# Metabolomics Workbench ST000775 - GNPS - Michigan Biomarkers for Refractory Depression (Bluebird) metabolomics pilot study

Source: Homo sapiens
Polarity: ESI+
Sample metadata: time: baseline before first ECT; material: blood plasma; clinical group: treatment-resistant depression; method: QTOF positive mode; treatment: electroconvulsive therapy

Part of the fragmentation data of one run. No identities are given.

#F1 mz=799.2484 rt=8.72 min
strong (>30%): 217.0189 411.0466 605.0759
medium (5-30%): 587.0623
weak (<5%): 393.0322 799.2515

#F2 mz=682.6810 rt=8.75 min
strong (>30%): 665.4682 682.6812
medium (5-30%): 59.0626 264.2692 367.3409 369.3589 465.3947 496.2626 497.2747 552.3113 609.3906 619.6070 619.6322 637.6416 647.4897 647.5400 647.5663 658.5605 658.6089 665.5672
weak (<5%): 100.1112 195.0358 339.2910 608.3939 647.6027 664.6531 665.5096 665.6013

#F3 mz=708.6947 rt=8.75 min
strong (>30%): 708.6971
medium (5-30%): 59.0628 691.4797
weak (<5%): 184.0734 263.2256 369.3610 385.3385 386.3761 387.3487 387.3656 409.3333 411.3817 413.3635 437.3263 463.3606 548.4755 575.5256 593.5158 593.5521 593.5772 605.0879 650.6146 673.5240 673.5643 688.6100 691.5240 691.5997 691.6503

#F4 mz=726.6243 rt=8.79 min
strong (>30%): 668.6106 726.6341
medium (5-30%): 88.0751 358.1965 369.3515 371.3654 453.3532 495.4320 495.4481 523.4746 611.5262 667.4587 667.4908
weak (<5%): 59.0647 245.2636 297.2785 310.3119 370.3530 384.3461 543.5460 612.5493 621.6242 639.6451 649.5173 667.4217 709.5137 709.6490 724.2318

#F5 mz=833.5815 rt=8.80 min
strong (>30%): 184.0737 195.0370 534.4340 548.4695 773.4189 774.5709 816.6732
medium (5-30%): 59.0653 116.9676 196.0412 397.3857 503.1725 522.4642 576.5034 587.4357 590.4822 616.4904 650.5186 650.5914 688.5641 703.5733 757.6129 773.3801 773.5374 773.6180 774.4697 775.6169 815.5609

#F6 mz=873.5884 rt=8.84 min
strong (>30%): 195.0361
medium (5-30%): 116.9683 184.0754 815.6412
weak (<5%): 59.0633 679.3894 711.6956 815.7293 856.7253 870.7955 870.8862

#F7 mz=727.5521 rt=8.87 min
strong (>30%): 727.5629
medium (5-30%): 359.2143
weak (<5%): 59.0625 88.0752 195.0393 197.0809 253.0915 369.3551 523.4783 524.4618 524.4872 533.3530 564.5869 589.4240 607.5593 642.5743 642.6033 667.1392 667.4673 686.4327 709.5099 709.5843 710.5685 725.2441

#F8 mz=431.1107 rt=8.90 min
strong (>30%): 195.0363 237.0835
medium (5-30%): 116.9686 431.1128
weak (<5%): 134.9784

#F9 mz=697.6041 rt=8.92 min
strong (>30%): 370.3556 697.5953
medium (5-30%): 59.0622 369.3481 580.5440 582.5404 680.5682
weak (<5%): 121.1008 147.1234 149.1407 288.2945 293.2185 294.2127 294.2318 311.2238 312.2256 370.3863 382.3152 620.5154 634.6092 634.6479 637.3223 638.4562 662.5699 679.5580 679.6694 680.3978 680.4211

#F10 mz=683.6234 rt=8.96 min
strong (>30%): 383.3145 384.3175 385.3462 386.3448 409.3270 410.3329 524.4771 578.5157 578.5355 665.6642
medium (5-30%): 59.0625 282.2830 368.3321 381.2910 384.3477 409.3672 412.3566 438.3536 438.3640 466.3979 496.4492 523.4620 549.4952 550.4871 577.5323 623.3308 666.5895
weak (<5%): 71.0519

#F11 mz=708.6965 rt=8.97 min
strong (>30%): 59.0633 708.6915
medium (5-30%): 409.3290 411.3444 435.3456 575.5003 632.6293
weak (<5%): 263.2360 264.2675 282.2769 437.3625 463.3812 465.3918 491.4060 519.4388 521.4572 547.4731 591.6339 603.5316 609.6281 614.6233 650.6434 706.4200

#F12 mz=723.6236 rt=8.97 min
strong (>30%): 723.6176
medium (5-30%): 59.0623 608.5557 608.6008 632.6317 650.6676 706.4666 706.5051
weak (<5%): 264.2665 323.2326 335.2242 338.2634 369.3620 370.3527 540.4825 580.3630 608.5778 608.6458 632.5997 632.6543 635.6763 636.6471 650.6404 663.4195 663.4449 663.5649 706.5533 721.3221

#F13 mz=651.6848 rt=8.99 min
strong (>30%): 264.2696 265.2728 633.6342
medium (5-30%): 282.2800 283.2830 615.6258
weak (<5%): 252.2692 253.2719 603.6240

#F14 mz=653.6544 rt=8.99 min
strong (>30%): 635.6412
medium (5-30%): 264.2687 265.2721 266.2741 617.6217 633.6331 653.6559
weak (<5%): 283.2847 617.6471 634.6410

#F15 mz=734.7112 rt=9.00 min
strong (>30%): 437.3601 439.3751 517.4257
medium (5-30%): 184.0729 435.3431 463.3776 489.3951 491.4093 519.4382 545.4529 547.4664 573.4865 601.5220 635.6434 717.6007
weak (<5%): 183.1717 261.2158 268.2983 465.3869 547.4890 550.4838 551.4836 617.6381 635.6774 674.6348 699.5842 699.6042 732.2843

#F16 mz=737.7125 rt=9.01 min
strong (>30%): 632.6286
medium (5-30%): 264.2692 614.6299 619.5087 650.6425 702.5787 737.7089
weak (<5%): 59.0640 282.2772 579.5343 720.5257

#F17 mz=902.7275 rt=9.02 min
strong (>30%): 253.0878
medium (5-30%): 59.0636 184.0761 195.0363 575.4944 577.5225 601.5200 603.5259 708.6992 842.5570 843.5959 843.6318 844.6694 867.7013 885.6866 885.7405
weak (<5%): 265.2662 549.4874 603.4558 629.4684 672.6259 708.6537 719.6037 719.6372 755.5614 885.7119 885.8094

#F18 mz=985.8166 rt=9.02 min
strong (>30%): 430.3769 445.3784 446.3685 447.3680
medium (5-30%): 195.0361 307.2980 311.3277 335.1238 335.2083 429.3463 429.3687 431.3702 445.3589 475.4210 503.4090 505.4422 672.6200 673.6315 791.6391 900.6291 903.6706 903.7590 925.5767
weak (<5%): 307.2906 429.3878 659.7238 672.6478 791.6093

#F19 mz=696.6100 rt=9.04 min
strong (>30%): 369.3526 581.5419 696.6049
medium (5-30%): 311.2226 397.3241 423.3499 479.4098 507.4364 521.4597 563.5055 679.5690
weak (<5%): 147.1184 161.1346 293.2128 409.3315 411.3477 425.3640 437.3670 451.3780 453.4060 493.4261 535.4836 549.4895 579.5252 580.5348 591.5182 661.6072 679.4209

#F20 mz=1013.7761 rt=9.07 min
strong (>30%): 429.3730 1013.7795
medium (5-30%): 430.3799 445.3659 488.4348
weak (<5%): 59.0624 195.0367 446.3732 504.4329 819.6572 928.7142 953.5120

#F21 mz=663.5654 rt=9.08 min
strong (>30%): 381.3156 663.5690
medium (5-30%): 173.0959 495.2671 551.3305 607.3893 628.6192 645.6435
weak (<5%): 175.1137 187.1147 264.2644 361.3530 361.3850 363.3112 367.3533 369.3581 383.1276 383.3244 383.3550 439.1995 439.2188 455.3580 495.3023 603.3110 607.3469 628.5370 645.5682 645.6166

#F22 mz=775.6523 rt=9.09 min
strong (>30%): 775.6491
medium (5-30%): 59.0631 715.4565
weak (<5%): 97.0808 111.0895 184.0722 185.0864 262.2567 445.2023 550.4896 576.4954 576.5099 616.1538 658.6219 658.6441 658.6666 676.6777 676.6987 717.6119 757.5826 757.5998

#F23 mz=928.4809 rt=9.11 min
strong (>30%): 928.4783
medium (5-30%): 843.4276 901.4694
weak (<5%): 59.0627 577.5034 577.5264 603.5328 629.4821 655.4616 655.5015 734.6246 827.3790 835.5363 849.5433 868.5908 869.6132 870.3788 870.4304 871.4240 893.6506 893.7073 893.7561 911.7480

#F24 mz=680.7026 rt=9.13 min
strong (>30%): 369.3511 607.3868 620.5112 663.4494 680.7046
medium (5-30%): 59.0629 365.3254 367.3314 439.2000 495.2649 551.3297 638.5215 645.5549 663.4968
weak (<5%): 243.2119 277.2158 297.1445 353.2062 383.3303 507.3892 546.4277 564.4474 621.0428 621.5182 634.6613 662.5433 662.6733 663.5828

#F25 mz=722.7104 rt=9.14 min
strong (>30%): 722.7105
medium (5-30%): 59.0628 425.3637
weak (<5%): 264.2673 366.3224 369.3504 423.3466 439.3801 449.3703 451.3890 463.3751 465.4043 477.3853 477.4081 491.3925 505.4224 519.4368 521.4433 535.4754 547.4706 561.4914 605.6292 607.5624 623.6490 646.6428 686.6468 704.6826 705.5002

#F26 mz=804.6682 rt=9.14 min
strong (>30%): 804.6689
medium (5-30%): 184.0731 493.4214 495.4374 521.4590 573.4791 575.5082 787.6517
weak (<5%): 88.0786 313.2771 493.4516 505.3926 507.3928 519.4385 521.4409 549.5017 577.4982 577.5256 601.5092 603.5372 621.4728 621.4973 745.4575 745.4813 745.5278 769.6102 786.7272 787.6213

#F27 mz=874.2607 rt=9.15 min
strong (>30%): 874.2609
medium (5-30%): 59.0619 184.0764 195.0382 561.4681 575.4677 575.5067 577.5229 792.6153 815.6166 839.5110 857.7446 869.6983
weak (<5%): 191.1888 196.0451 575.5286 675.6478 815.5562

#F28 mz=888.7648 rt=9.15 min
strong (>30%): 853.7267 888.7571
medium (5-30%): 573.4843 575.5010 589.4863 590.4913 591.4863 597.4886 599.4994 601.5155 615.4926 835.7140 871.7337
weak (<5%): 259.2015 261.2205 429.3680 571.4700 587.4701 590.4672 592.5095 593.5017 597.4637 600.5083 602.5043 603.5396 617.5081 828.4695 870.7444

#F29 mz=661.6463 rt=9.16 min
strong (>30%): 626.6096
medium (5-30%): 346.3330 360.3480 381.3173 661.6462
weak (<5%): 293.2064

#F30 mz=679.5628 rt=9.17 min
strong (>30%): 619.5096 679.5674
medium (5-30%): 353.2155 507.3823 563.4378 620.5142 637.5167 661.6694
weak (<5%): 243.0966 297.1468 299.1683 341.2140 355.2184 369.3438 370.3608 381.3189 382.3181 395.2479 479.3611 535.4135 563.4706 581.4578 617.5503 619.2037 620.5441 621.5131 644.5477 662.6247

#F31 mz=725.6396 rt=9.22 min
strong (>30%): 725.6368
medium (5-30%): 59.0629
weak (<5%): 195.0374 542.4952 665.4816 666.4880 708.6252

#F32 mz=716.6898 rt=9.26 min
strong (>30%): 59.0630 716.6901
weak (<5%): 365.3141 460.3387

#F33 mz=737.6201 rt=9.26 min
strong (>30%): 440.3817 519.4396 520.4443
medium (5-30%): 439.3800 465.3928 466.3976 491.4070 492.4159 494.4311 547.4727 548.4700
weak (<5%): 59.0628 183.1736 263.2372 437.3586 438.3686 464.3851 493.4263 522.4647 576.5055 720.6137

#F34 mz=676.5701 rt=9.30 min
strong (>30%): 641.6279
medium (5-30%): 360.3516 361.3555 640.6269 642.6962 643.0716 643.2900 643.4867 659.6417
weak (<5%): 639.5806 642.9309 643.6761

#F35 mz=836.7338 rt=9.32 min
strong (>30%): 563.4638 836.7252
medium (5-30%): 523.4714 537.4485 549.4847 551.4995 565.4799 577.5207 591.4946 819.6989
weak (<5%): 184.0735 491.4067 515.4025 521.4515 535.4369 597.4871 599.5020 619.5289

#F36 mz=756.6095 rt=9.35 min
strong (>30%): 696.5834 756.6065
medium (5-30%): 337.2434
weak (<5%): 100.1125 184.0751 355.2503 397.2869 416.3080 551.5040

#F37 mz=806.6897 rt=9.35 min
strong (>30%): 575.5024 806.6831
medium (5-30%): 495.4410 521.4636 549.4889 577.5195 603.5355 702.6109 789.6572
weak (<5%): 184.0744 343.2584 422.3264 507.4031 523.4720 533.4389 547.4764

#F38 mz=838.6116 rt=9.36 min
strong (>30%): 778.5868 838.6140
medium (5-30%): 419.2416 541.4171 543.4401 545.4554 565.4850 577.5178 595.4685 761.4938 821.6742
weak (<5%): 184.0724 498.3087 517.4285 521.4639 537.4464 549.4843 550.4878 551.5079 564.4769 567.4807 593.5298 597.4876 599.5065 649.5143 680.6235 773.5376 791.5469

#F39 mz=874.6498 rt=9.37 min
strong (>30%): 217.0176 680.6178 874.6485
medium (5-30%): 195.0353
weak (<5%): 575.4984 601.5174 857.7177

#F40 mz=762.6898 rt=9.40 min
strong (>30%): 463.3776 465.3941 467.4092 489.3937 491.4092 517.4249 545.4564 573.4866 575.5016 745.6292
medium (5-30%): 184.0738 261.2215 493.4263 519.4404 521.4569 547.4717 601.5184 680.6228 727.6234
weak (<5%): 135.1176 243.2112 263.2364 285.2433 317.2484 549.4869 579.5272 760.2172

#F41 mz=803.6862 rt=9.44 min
strong (>30%): 803.6848
medium (5-30%): 59.0631
weak (<5%): 184.0751 505.4216 597.4767 743.4656 767.5948 785.7075 785.7490 801.1570

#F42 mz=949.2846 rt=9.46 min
strong (>30%): 949.2919
medium (5-30%): 59.0643 755.6214
weak (<5%): 195.0358 217.0185 889.5801

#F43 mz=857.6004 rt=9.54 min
strong (>30%): 195.0349 857.6092
medium (5-30%): 59.0632 762.4987 774.5568 792.5543 797.4620
weak (<5%): 116.9664 184.0754 574.4885 663.5552 740.5754 758.6364 762.5406 792.6035 819.6121 822.5683 822.5926 840.6755

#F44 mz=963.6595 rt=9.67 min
strong (>30%): 769.6288
medium (5-30%): 217.0158
weak (<5%): 427.3610 845.7044 903.6049 919.7337 945.7977

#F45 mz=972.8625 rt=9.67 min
strong (>30%): 972.8506
weak (<5%): 100.1126 195.0340 439.3865 453.3466 769.6541 811.6481 847.4903 847.5281 847.5767 865.5295 865.5922 877.5706 887.6670 889.6002 907.6384 954.7942 954.8144 969.6334 969.7213

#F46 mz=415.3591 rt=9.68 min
strong (>30%): 151.0756 415.3567
medium (5-30%): 135.0804 177.0919 191.1063 205.1259 221.0860 221.1667 232.9846 234.9106 295.2105 355.0577
weak (<5%): 57.0737 59.0640 116.9653 161.0298 165.0901 179.0997 205.1158 219.1450 294.9096 295.0078 295.9952 303.0807 354.9009 355.2679

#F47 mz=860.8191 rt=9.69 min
strong (>30%): 549.4865 575.5013 601.5176
medium (5-30%): 88.0768 195.0359 547.4719 573.4846 577.5185 587.4612 603.5339 843.7029
weak (<5%): 313.2742 545.4550 561.4456 825.6846

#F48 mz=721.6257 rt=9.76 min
strong (>30%): 721.6194
medium (5-30%): 59.0624 365.3238
weak (<5%): 157.1055 184.0704 195.0363 222.7907 222.8960 227.1754 363.3005 363.3167 451.2136 451.2303 546.9356 580.5143 580.5410 606.5459 703.6222 703.7270 704.6183 704.7083 719.2920

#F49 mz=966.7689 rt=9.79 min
strong (>30%): 966.7626
medium (5-30%): 429.3738 430.3757 445.3655 446.3700 621.4845 645.4870
weak (<5%): 165.0939 307.3034 375.2768 385.2572 427.3588 428.3631 431.3506 431.3797 488.4318 503.4144 504.4153 647.4905 647.5128 669.4893 671.5161 772.6343 772.6700 821.7079 906.5994 949.7257 963.6564

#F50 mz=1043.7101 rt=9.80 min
strong (>30%): 195.0361 849.6786 1043.7239
medium (5-30%): 116.9700 821.6551 847.6651 848.6433 848.6735 898.7021
weak (<5%): 430.3734 445.3622 745.6830 809.6652 821.6807 823.6986 848.7194 871.6613 897.7037 958.6625 962.6431 1008.7303 1040.4127

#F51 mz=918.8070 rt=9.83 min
strong (>30%): 195.0363 597.4865 599.5023 619.5269 621.4864 623.5024 901.7271
medium (5-30%): 196.0394 287.2368 337.2718 571.4672 595.4713 601.5162 603.5303 617.5131 625.5167 645.5443 647.5023 883.7138
weak (<5%): 203.1797 263.2367 267.2118 269.2270 285.2202 335.2589 577.5142 605.5473 915.8310
